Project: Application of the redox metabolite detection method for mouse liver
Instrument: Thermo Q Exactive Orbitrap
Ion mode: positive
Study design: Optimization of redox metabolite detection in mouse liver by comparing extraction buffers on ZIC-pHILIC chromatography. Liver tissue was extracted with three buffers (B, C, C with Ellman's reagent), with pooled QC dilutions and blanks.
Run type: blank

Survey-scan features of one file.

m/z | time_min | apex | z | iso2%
380.337 | 13.46 | 1.5e4 | - | -
171.959 | 13.50 | 2.3e4 | - | -
137.096 | 13.50 | 1.3e4 | - | -
173.154 | 13.54 | 2.4e4 | - | -
118.069 | 13.54 | 2.4e4 | - | -
195.088 | 13.54 | 1.9e4 | - | -
72.081 | 13.54 | 1.7e4 | - | -
142.086 | 13.57 | 2.6e4 | - | -
350.326 | 13.57 | 2.1e4 | - | -
317.149 | 13.57 | 1.7e4 | - | -
422.338 | 13.57 | 1.6e4 | - | -
217.107 | 13.61 | 2.3e4 | - | -
280.105 | 13.61 | 1.9e4 | - | -
224.084 | 13.61 | 1.8e4 | - | -
380.336 | 13.61 | 1.3e4 | - | -
535.265 | 13.65 | 2.7e4 | - | -
157.028 | 13.65 | 2.6e4 | - | -
212.164 | 13.65 | 2.3e4 | - | -
158.118 | 13.65 | 2.2e4 | - | -
468.389 | 13.65 | 2.0e4 | - | -
124.097 | 13.65 | 1.3e4 | - | -
109.101 | 13.68 | 2.5e4 | - | -
191.128 | 13.68 | 2.2e4 | - | -
415.042 | 13.68 | 2.1e4 | - | -
222.112 | 13.68 | 2.0e4 | - | -
414.849 | 13.68 | 2.0e4 | - | -
400.254 | 13.68 | 1.9e4 | - | -
278.269 | 13.68 | 1.7e4 | - | -
312.167 | 13.72 | 2.1e4 | - | -
499.205 | 13.72 | 2.0e4 | - | -
336.310 | 13.72 | 1.6e4 | - | -
338.341 | 13.72 | 1.6e4 | - | -
124.076 | 13.72 | 1.3e4 | - | -
708.487 | 13.76 | 1.9e4 | - | -
194.175 | 13.79 | 2.2e4 | - | -
197.154 | 13.79 | 1.7e4 | - | -
156.102 | 13.83 | 2.3e4 | - | -
195.138 | 13.83 | 1.9e4 | - | -
200.201 | 13.83 | 1.8e4 | - | -
144.102 | 13.83 | 1.8e4 | - | -
292.908 | 13.83 | 1.8e4 | - | -
202.934 | 13.83 | 1.7e4 | - | -
155.982 | 13.83 | 1.5e4 | - | -
194.154 | 13.83 | 1.5e4 | - | -
332.999 | 13.87 | 2.7e4 | - | -
237.169 | 13.87 | 2.3e4 | - | -
87.044 | 13.87 | 1.5e4 | - | -
297.058 | 13.87 | 1.4e4 | - | -
145.122 | 13.87 | 1.3e4 | - | -
217.107 | 13.90 | 2.0e4 | - | -
181.122 | 13.90 | 1.9e4 | - | -
343.895 | 13.90 | 1.9e4 | - | -
539.163 | 13.90 | 1.6e4 | - | -
203.223 | 13.90 | 1.4e4 | - | -
394.352 | 13.94 | 1.9e4 | - | -
122.096 | 13.94 | 1.8e4 | - | -
136.076 | 13.94 | 1.5e4 | - | -
300.904 | 13.94 | 1.5e4 | - | -
162.099 | 13.94 | 1.3e4 | - | -
116.071 | 13.98 | 2.0e4 | - | -
297.082 | 13.98 | 1.3e4 | - | -
342.861 | 14.01 | 2.1e4 | - | -
179.128 | 14.01 | 2.0e4 | - | -
344.892 | 14.01 | 1.8e4 | - | -
170.093 | 14.01 | 1.1e4 | - | -
111.055 | 14.04 | 1.8e4 | - | -
116.107 | 14.04 | 1.6e4 | - | -
150.091 | 14.04 | 1.4e4 | - | -
125.037 | 14.06 | 2.3e4 | - | -
164.921 | 14.06 | 2.2e4 | - | -
289.273 | 14.06 | 1.8e4 | - | -
760.218 | 14.06 | 1.7e4 | - | -
140.107 | 14.06 | 1.7e4 | - | -
102.055 | 14.09 | 2.6e4 | - | -
141.066 | 14.09 | 2.5e4 | - | -
261.946 | 14.09 | 2.2e4 | - | -
177.112 | 14.09 | 2.2e4 | - | -
212.164 | 14.09 | 2.2e4 | - | -
372.065 | 14.09 | 1.8e4 | - | -
116.017 | 14.09 | 1.8e4 | - | -
221.074 | 14.09 | 1.7e4 | - | -
159.100 | 14.09 | 1.6e4 | - | -
338.341 | 14.09 | 1.5e4 | - | -
293.195 | 14.09 | 1.4e4 | - | -
332.162 | 14.09 | 1.4e4 | - | -
200.128 | 14.09 | 1.2e4 | - | -
100.039 | 14.09 | 1.2e4 | - | -
226.097 | 14.11 | 2.6e4 | - | -
438.841 | 14.11 | 2.2e4 | - | -
309.227 | 14.11 | 2.0e4 | - | -
221.017 | 14.11 | 1.8e4 | - | -
194.154 | 14.11 | 1.7e4 | - | -
155.982 | 14.11 | 1.6e4 | - | -
317.149 | 14.11 | 1.6e4 | - | -
178.903 | 14.14 | 2.2e4 | - | -
250.891 | 14.14 | 2.1e4 | - | -
227.200 | 14.14 | 2.0e4 | - | -
189.149 | 14.14 | 1.8e4 | - | -
210.112 | 14.14 | 1.5e4 | - | -
120.089 | 14.16 | 1.7e4 | - | -
136.076 | 14.16 | 1.7e4 | - | -
832.238 | 14.16 | 1.6e4 | - | -
255.232 | 14.16 | 1.4e4 | - | -
202.934 | 14.19 | 2.6e4 | - | -
374.857 | 14.19 | 2.4e4 | - | -
278.269 | 14.19 | 2.3e4 | - | -
180.102 | 14.19 | 1.9e4 | - | -
275.258 | 14.19 | 1.7e4 | - | -
175.097 | 14.19 | 1.3e4 | - | -
424.363 | 14.21 | 2.3e4 | - | -
251.046 | 14.21 | 2.2e4 | - | -
318.900 | 14.21 | 2.0e4 | - | -
208.939 | 14.21 | 1.8e4 | - | -
166.098 | 14.21 | 1.6e4 | - | -
277.923 | 14.21 | 1.5e4 | - | -
112.112 | 14.21 | 1.5e4 | - | -
304.899 | 14.24 | 2.1e4 | - | -
137.096 | 14.24 | 2.1e4 | - | -
155.047 | 14.24 | 1.7e4 | - | -
199.133 | 14.24 | 1.5e4 | - | -
400.305 | 14.24 | 1.3e4 | - | -
160.181 | 14.26 | 2.0e4 | - | -
87.044 | 14.26 | 1.9e4 | - | -
103.131 | 14.26 | 1.6e4 | - | -
99.055 | 14.26 | 1.6e4 | - | -
294.206 | 14.26 | 1.5e4 | - | -
193.122 | 14.26 | 1.5e4 | - | -
137.060 | 14.26 | 1.4e4 | - | -
88.112 | 14.26 | 1.3e4 | - | -
422.338 | 14.29 | 2.6e4 | - | -
322.910 | 14.29 | 2.6e4 | - | -
570.456 | 14.29 | 2.4e4 | - | -
358.980 | 14.29 | 2.4e4 | - | -
408.272 | 14.29 | 2.4e4 | - | -
234.149 | 14.29 | 2.0e4 | - | -
556.441 | 14.29 | 1.9e4 | - | -
179.128 | 14.29 | 1.7e4 | - | -
417.238 | 14.29 | 1.6e4 | - | -
154.948 | 14.29 | 1.6e4 | - | -
121.101 | 14.29 | 1.6e4 | - | -
75.094 | 14.29 | 1.6e4 | - | -
297.058 | 14.29 | 1.4e4 | - | -
375.902 | 14.31 | 2.4e4 | - | -
234.134 | 14.31 | 2.3e4 | - | -
151.075 | 14.31 | 2.0e4 | - | -
122.096 | 14.31 | 2.0e4 | - | -
499.205 | 14.31 | 1.9e4 | - | -
230.175 | 14.31 | 1.9e4 | - | -
173.117 | 14.31 | 1.9e4 | - | -
380.337 | 14.31 | 1.9e4 | - | -
182.024 | 14.31 | 1.6e4 | - | -
175.132 | 14.31 | 1.6e4 | - | -
624.235 | 14.31 | 1.3e4 | - | -
165.068 | 14.31 | 1.3e4 | - | -
131.118 | 14.31 | 1.3e4 | - | -
394.352 | 14.34 | 2.6e4 | - | -
172.141 | 14.34 | 2.3e4 | - | -
166.064 | 14.34 | 2.2e4 | - | -
106.086 | 14.34 | 2.1e4 | - | -
221.138 | 14.34 | 2.0e4 | - | -
121.086 | 14.34 | 1.7e4 | - | -
197.117 | 14.34 | 1.7e4 | - | -
185.092 | 14.34 | 1.6e4 | - | -
145.122 | 14.34 | 1.4e4 | - | -
432.238 | 14.34 | 1.2e4 | - | -
117.102 | 14.36 | 2.4e4 | - | -
125.037 | 14.36 | 2.2e4 | - | -
300.904 | 14.36 | 1.6e4 | - | -
614.482 | 14.36 | 1.6e4 | - | -
195.138 | 14.36 | 1.5e4 | - | -
327.078 | 14.39 | 2.5e4 | - | -
116.002 | 14.39 | 2.4e4 | - | -
164.930 | 14.39 | 2.3e4 | - | -
196.967 | 14.39 | 2.0e4 | - | -
116.016 | 14.39 | 1.9e4 | - | -
336.310 | 14.39 | 1.7e4 | - | -
425.287 | 14.39 | 1.6e4 | - | -
476.322 | 14.39 | 1.4e4 | - | -
250.994 | 14.39 | 1.4e4 | - | -
311.945 | 14.41 | 2.2e4 | - | -
414.849 | 14.41 | 1.8e4 | - | -
550.217 | 14.41 | 1.8e4 | - | -
157.086 | 14.44 | 2.3e4 | - | -
164.128 | 14.44 | 1.6e4 | - | -
120.089 | 14.44 | 1.5e4 | - | -
125.038 | 14.46 | 2.5e4 | - | -
183.138 | 14.46 | 2.4e4 | - | -
342.861 | 14.46 | 1.8e4 | - | -
182.009 | 14.46 | 1.5e4 | - | -
146.926 | 14.46 | 1.4e4 | - | -
142.948 | 14.49 | 2.2e4 | - | -
188.942 | 14.49 | 2.2e4 | - | -
187.097 | 14.49 | 1.7e4 | - | -
448.349 | 14.51 | 1.8e4 | - | -
400.254 | 14.51 | 1.6e4 | - | -
180.087 | 14.51 | 1.5e4 | - | -
372.319 | 14.51 | 1.4e4 | - | -
277.179 | 14.54 | 2.1e4 | - | -
167.154 | 14.54 | 1.7e4 | - | -
137.025 | 14.54 | 1.6e4 | - | -
221.074 | 14.54 | 1.5e4 | - | -
256.175 | 14.54 | 1.5e4 | - | -
112.076 | 14.54 | 1.5e4 | - | -
284.294 | 14.54 | 1.3e4 | - | -
380.874 | 14.54 | 1.3e4 | - | -
472.339 | 14.56 | 1.8e4 | - | -
112.112 | 14.56 | 1.7e4 | - | -
174.112 | 14.56 | 1.7e4 | - | -
175.131 | 14.56 | 1.6e4 | - | -
175.112 | 14.56 | 1.4e4 | - | -
153.127 | 14.59 | 2.4e4 | - | -
512.415 | 14.59 | 2.2e4 | - | -
173.117 | 14.59 | 2.0e4 | - | -
96.044 | 14.59 | 1.8e4 | - | -
166.086 | 14.59 | 1.7e4 | - | -
600.467 | 14.59 | 1.6e4 | - | -
125.107 | 14.62 | 2.1e4 | - | -
115.964 | 14.62 | 1.4e4 | - | -
124.112 | 14.62 | 1.4e4 | - | -
218.936 | 14.62 | 1.4e4 | - | -
144.102 | 14.64 | 1.8e4 | - | -
193.159 | 14.64 | 1.6e4 | - | -
203.223 | 14.67 | 2.4e4 | - | -
292.908 | 14.67 | 2.0e4 | - | -
417.040 | 14.67 | 1.8e4 | - | -
204.123 | 14.67 | 1.6e4 | - | -
400.885 | 14.67 | 1.2e4 | - | -
759.220 | 14.69 | 2.6e4 | - | -
556.441 | 14.69 | 2.2e4 | - | -
118.065 | 14.69 | 2.1e4 | - | -
308.279 | 14.69 | 1.8e4 | - | -
580.322 | 14.69 | 1.7e4 | - | -
203.143 | 14.69 | 1.6e4 | - | -
237.001 | 14.69 | 1.6e4 | - | -
254.175 | 14.69 | 1.4e4 | - | -
125.037 | 14.72 | 2.6e4 | - | -
302.868 | 14.72 | 2.3e4 | - | -
166.064 | 14.72 | 2.1e4 | - | -
143.049 | 14.72 | 2.0e4 | - | -
212.165 | 14.72 | 1.9e4 | - | -
151.075 | 14.72 | 1.8e4 | - | -
159.065 | 14.74 | 2.1e4 | - | -
140.107 | 14.74 | 1.9e4 | - | -
284.867 | 14.74 | 1.7e4 | - | -
314.147 | 14.74 | 1.5e4 | - | -
227.200 | 14.74 | 1.5e4 | - | -
415.042 | 14.77 | 2.7e4 | - | -
449.366 | 14.77 | 1.9e4 | - | -
182.024 | 14.77 | 1.8e4 | - | -
184.920 | 14.77 | 1.5e4 | - | -
121.076 | 14.77 | 1.3e4 | - | -
124.059 | 14.77 | 1.3e4 | - | -
686.199 | 14.79 | 2.1e4 | - | -
185.092 | 14.79 | 1.4e4 | - | -
251.070 | 14.82 | 2.7e4 | - | -
136.076 | 14.82 | 2.3e4 | - | -
155.982 | 14.82 | 2.0e4 | - | -
166.098 | 14.82 | 1.9e4 | - | -
156.077 | 14.82 | 1.7e4 | - | -
87.044 | 14.82 | 1.7e4 | - | -
152.071 | 14.82 | 1.6e4 | - | -
342.170 | 14.82 | 1.2e4 | - | -
211.133 | 14.82 | 1.1e4 | - | -
124.041 | 14.84 | 2.6e4 | - | -
227.128 | 14.87 | 1.8e4 | - | -
220.199 | 14.87 | 1.6e4 | - | -
375.902 | 14.87 | 1.5e4 | - | -
102.013 | 14.89 | 1.6e4 | - | -
115.075 | 14.92 | 2.2e4 | - | -
112.112 | 14.92 | 2.0e4 | - | -
339.131 | 14.92 | 1.8e4 | - | -
141.066 | 14.94 | 2.0e4 | - | -
129.091 | 14.94 | 2.0e4 | - | -
124.076 | 14.94 | 1.8e4 | - | -
312.167 | 14.94 | 1.7e4 | - | -
343.895 | 14.94 | 1.5e4 | - | -
182.009 | 14.94 | 1.5e4 | - | -
153.139 | 14.94 | 1.1e4 | - | -
154.123 | 14.97 | 2.3e4 | - | -
177.976 | 14.97 | 1.8e4 | - | -
336.311 | 14.97 | 1.4e4 | - | -
372.065 | 14.99 | 2.7e4 | - | -
164.107 | 14.99 | 2.1e4 | - | -
251.978 | 14.99 | 2.1e4 | - | -
414.849 | 14.99 | 2.0e4 | - | -
175.119 | 14.99 | 1.9e4 | - | -
422.337 | 14.99 | 1.8e4 | - | -
124.097 | 14.99 | 1.5e4 | - | -
96.044 | 14.99 | 1.4e4 | - | -
177.112 | 15.02 | 2.0e4 | - | -
297.058 | 15.02 | 1.9e4 | - | -
164.128 | 15.02 | 1.5e4 | - | -
125.037 | 15.04 | 2.5e4 | - | -
196.967 | 15.04 | 1.9e4 | - | -
200.201 | 15.04 | 1.8e4 | - | -
460.269 | 15.04 | 1.6e4 | - | -
300.201 | 15.04 | 1.6e4 | - | -
121.076 | 15.04 | 1.5e4 | - | -
211.108 | 15.04 | 1.4e4 | - | -
556.441 | 15.07 | 1.8e4 | - | -
230.175 | 15.07 | 1.7e4 | - | -
137.096 | 15.07 | 1.7e4 | - | -
180.964 | 15.07 | 1.2e4 | - | -
350.326 | 15.09 | 2.5e4 | - | -
413.884 | 15.09 | 2.1e4 | - | -
221.074 | 15.09 | 1.6e4 | - | -
231.159 | 15.09 | 1.5e4 | - | -
136.112 | 15.09 | 1.4e4 | - | -
380.874 | 15.12 | 1.6e4 | - | -
175.132 | 15.12 | 1.5e4 | - | -
499.204 | 15.12 | 1.5e4 | - | -
166.046 | 15.12 | 1.3e4 | - | -
588.447 | 15.12 | 1.2e4 | - | -
448.290 | 15.14 | 2.5e4 | - | -
327.252 | 15.14 | 2.5e4 | - | -
75.094 | 15.14 | 2.4e4 | - | -
215.164 | 15.14 | 2.3e4 | - | -
686.200 | 15.14 | 2.2e4 | - | -
156.102 | 15.14 | 2.0e4 | - | -
614.482 | 15.14 | 1.9e4 | - | -
208.133 | 15.14 | 1.7e4 | - | -
127.087 | 15.14 | 1.6e4 | - | -
235.154 | 15.14 | 1.6e4 | - | -
193.122 | 15.17 | 1.8e4 | - | -
277.924 | 15.17 | 1.4e4 | - | -
368.425 | 15.17 | 1.3e4 | - | -
244.190 | 15.19 | 2.3e4 | - | -
180.087 | 15.19 | 1.9e4 | - | -
200.128 | 15.19 | 1.6e4 | - | -
234.134 | 15.19 | 1.6e4 | - | -
187.097 | 15.19 | 1.6e4 | - | -
284.867 | 15.19 | 1.4e4 | - | -
164.070 | 15.19 | 1.2e4 | - | -
304.899 | 15.22 | 1.8e4 | - | -
203.223 | 15.22 | 1.7e4 | - | -
88.112 | 15.22 | 1.6e4 | - | -
256.175 | 15.22 | 1.3e4 | - | -
213.185 | 15.24 | 2.2e4 | - | -
164.930 | 15.24 | 2.1e4 | - | -
121.086 | 15.24 | 1.5e4 | - | -
99.055 | 15.24 | 1.5e4 | - | -
182.024 | 15.24 | 1.5e4 | - | -
422.337 | 15.27 | 1.7e4 | - | -
221.138 | 15.29 | 1.7e4 | - | -
449.366 | 15.32 | 1.9e4 | - | -
84.044 | 15.32 | 1.6e4 | - | -
336.310 | 15.32 | 1.5e4 | - | -
184.133 | 15.34 | 1.9e4 | - | -
166.086 | 15.34 | 1.9e4 | - | -
194.175 | 15.37 | 2.2e4 | - | -
227.200 | 15.37 | 1.9e4 | - | -
121.076 | 15.37 | 1.7e4 | - | -
182.009 | 15.37 | 1.7e4 | - | -
218.936 | 15.37 | 1.3e4 | - | -
189.149 | 15.39 | 2.3e4 | - | -
194.154 | 15.39 | 2.0e4 | - | -
203.143 | 15.39 | 1.8e4 | - | -
215.974 | 15.39 | 1.4e4 | - | -
400.253 | 15.39 | 1.4e4 | - | -
200.173 | 15.39 | 1.1e4 | - | -
121.101 | 15.42 | 2.2e4 | - | -
193.122 | 15.42 | 2.0e4 | - | -
453.902 | 15.42 | 1.7e4 | - | -
156.991 | 15.44 | 2.3e4 | - | -
437.345 | 15.44 | 2.3e4 | - | -
380.337 | 15.44 | 2.1e4 | - | -
375.925 | 15.44 | 2.0e4 | - | -
254.175 | 15.44 | 1.6e4 | - | -
180.102 | 15.47 | 2.1e4 | - | -
166.098 | 15.47 | 1.9e4 | - | -
550.217 | 15.47 | 1.7e4 | - | -
418.893 | 15.47 | 1.6e4 | - | -
210.112 | 15.47 | 1.4e4 | - | -
241.059 | 15.47 | 1.2e4 | - | -
212.164 | 15.50 | 2.0e4 | - | -
129.091 | 15.50 | 1.8e4 | - | -
155.047 | 15.50 | 1.6e4 | - | -
164.107 | 15.50 | 1.5e4 | - | -
448.350 | 15.50 | 1.5e4 | - | -
201.160 | 15.50 | 1.5e4 | - | -
151.075 | 15.50 | 1.5e4 | - | -
227.164 | 15.50 | 1.3e4 | - | -
400.856 | 15.52 | 1.7e4 | - | -
202.144 | 15.52 | 1.4e4 | - | -
125.060 | 15.55 | 1.8e4 | - | -
539.163 | 15.55 | 1.8e4 | - | -
145.134 | 15.55 | 1.5e4 | - | -
145.122 | 15.55 | 1.4e4 | - | -
199.133 | 15.55 | 1.4e4 | - | -
189.123 | 15.57 | 1.9e4 | - | -
152.071 | 15.57 | 1.5e4 | - | -
175.112 | 15.57 | 1.4e4 | - | -
230.175 | 15.60 | 2.1e4 | - | -
154.123 | 15.60 | 1.6e4 | - | -
195.138 | 15.62 | 1.7e4 | - | -
339.131 | 15.62 | 1.2e4 | - | -
155.982 | 15.65 | 2.3e4 | - | -
112.112 | 15.67 | 2.0e4 | - | -
166.064 | 15.67 | 2.0e4 | - | -
172.141 | 15.67 | 1.6e4 | - | -
